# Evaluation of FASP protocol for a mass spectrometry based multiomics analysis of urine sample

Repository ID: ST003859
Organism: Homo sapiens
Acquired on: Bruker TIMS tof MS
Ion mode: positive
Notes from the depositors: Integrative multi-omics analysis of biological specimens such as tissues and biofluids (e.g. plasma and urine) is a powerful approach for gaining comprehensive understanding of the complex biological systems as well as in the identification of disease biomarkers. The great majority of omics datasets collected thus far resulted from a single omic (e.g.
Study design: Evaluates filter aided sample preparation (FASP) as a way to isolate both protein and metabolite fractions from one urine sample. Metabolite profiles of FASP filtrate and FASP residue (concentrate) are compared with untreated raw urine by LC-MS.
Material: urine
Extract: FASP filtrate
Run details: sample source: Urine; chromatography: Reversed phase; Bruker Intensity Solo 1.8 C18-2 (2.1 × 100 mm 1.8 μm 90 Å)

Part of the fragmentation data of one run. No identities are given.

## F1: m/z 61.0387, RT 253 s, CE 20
|m/z|RA|
|-----|-----|
|50.0133|1.000|
|59.3119|0.243|

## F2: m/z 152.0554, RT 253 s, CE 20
|m/z|RA|
|-----|-----|
|152.0582|1.000|
|42.2121|0.200|
|71.0661|0.200|
|78.4651|0.200|
|83.2959|0.200|
|85.4208|0.200|
|88.6376|0.200|
|100.4922|0.200|
|102.2980|0.200|
|109.0853|0.200|
|122.5575|0.200|
|126.4295|0.200|
|128.1887|0.200|
|135.3470|0.200|
|139.6336|0.200|

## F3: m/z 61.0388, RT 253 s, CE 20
|m/z|RA|
|-----|-----|
|43.9857|1.000|
|45.2011|0.125|
|45.3481|0.125|
|47.8597|0.125|

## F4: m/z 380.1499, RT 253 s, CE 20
|m/z|RA|
|-----|-----|
|155.0533|1.000|
|182.0770|0.697|
|199.0797|0.658|
|136.0732|0.513|
|119.0463|0.474|
|43.0156|0.421|
|156.0646|0.382|
|180.0621|0.329|
|233.0069|0.303|
|202.0005|0.283|
|123.0470|0.270|
|45.0322|0.263|
|165.0500|0.257|
|121.0673|0.250|
|262.0349|0.243|
|183.0786|0.237|
|164.0717|0.217|
|147.0415|0.204|
|186.0680|0.164|
|128.0496|0.138|
|42.0051|0.059|
|60.8983|0.059|
|188.9233|0.059|
|200.9852|0.059|
|240.0699|0.059|
|274.7431|0.059|
|280.2096|0.059|
|291.1755|0.059|
|318.7222|0.059|
|324.9507|0.059|
|330.8277|0.059|
|339.0861|0.059|
|372.8585|0.059|

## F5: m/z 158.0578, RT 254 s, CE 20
|m/z|RA|
|-----|-----|
|130.0633|1.000|
|53.0370|0.555|
|51.0211|0.372|
|46.0632|0.272|
|141.0559|0.251|
|55.0539|0.199|
|74.0125|0.194|
|81.0323|0.194|
|59.0545|0.188|
|102.0440|0.178|
|56.9416|0.173|
|48.4356|0.047|
|49.6153|0.047|
|50.1303|0.047|
|57.3529|0.047|
|59.6221|0.047|
|74.8489|0.047|
|80.8921|0.047|
|88.9426|0.047|
|93.5666|0.047|
|99.4769|0.047|

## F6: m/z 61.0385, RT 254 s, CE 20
|m/z|RA|
|-----|-----|
|42.2417|1.000|

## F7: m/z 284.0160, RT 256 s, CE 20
|m/z|RA|
|-----|-----|
|152.0540|1.000|
|45.0334|0.263|
|187.0332|0.173|
|73.0246|0.165|
|141.0633|0.140|
|110.0330|0.138|
|125.0230|0.135|
|135.0658|0.135|
|46.0653|0.133|
|122.0690|0.130|
|44.0505|0.120|
|178.0996|0.120|
|133.0821|0.108|
|238.1355|0.108|
|55.0424|0.100|
|67.0530|0.098|
|71.0116|0.095|
|265.1268|0.095|
|97.0384|0.093|
|162.0187|0.083|
|135.0468|0.068|
|204.0606|0.065|
|43.0173|0.058|
|153.1523|0.055|
|152.9282|0.025|

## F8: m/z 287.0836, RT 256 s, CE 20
|m/z|RA|
|-----|-----|
|112.0486|1.000|
|142.0458|0.978|
|118.0377|0.848|
|160.0657|0.783|
|194.9704|0.543|
|270.0789|0.217|
|89.9414|0.196|
|137.0014|0.196|
|206.0074|0.196|
|219.7838|0.196|
|285.3582|0.196|

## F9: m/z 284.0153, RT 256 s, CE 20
|m/z|RA|
|-----|-----|
|152.0540|1.000|
|42.0332|0.276|
|43.0171|0.276|
|56.0569|0.234|
|110.0693|0.196|
|57.0690|0.163|
|123.0780|0.153|
|45.0345|0.151|
|41.4264|0.132|
|156.0728|0.130|
|204.0962|0.125|
|43.0538|0.123|
|204.0562|0.123|
|69.0543|0.106|
|159.0633|0.101|
|55.0403|0.099|
|86.3488|0.097|
|54.0339|0.094|
|55.0550|0.094|
|157.0778|0.090|
|162.0205|0.087|
|196.1024|0.080|
|134.0442|0.078|
|151.9631|0.078|
|102.6815|0.021|

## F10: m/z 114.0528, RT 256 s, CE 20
|m/z|RA|
|-----|-----|
|52.2533|1.000|
|52.5081|1.000|
|53.2831|1.000|
|68.4330|1.000|
|100.0861|1.000|
|106.6433|1.000|
|109.4369|1.000|

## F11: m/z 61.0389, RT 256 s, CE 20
|m/z|RA|
|-----|-----|
|44.0476|1.000|

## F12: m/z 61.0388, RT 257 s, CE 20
|m/z|RA|
|-----|-----|
|55.6047|1.000|
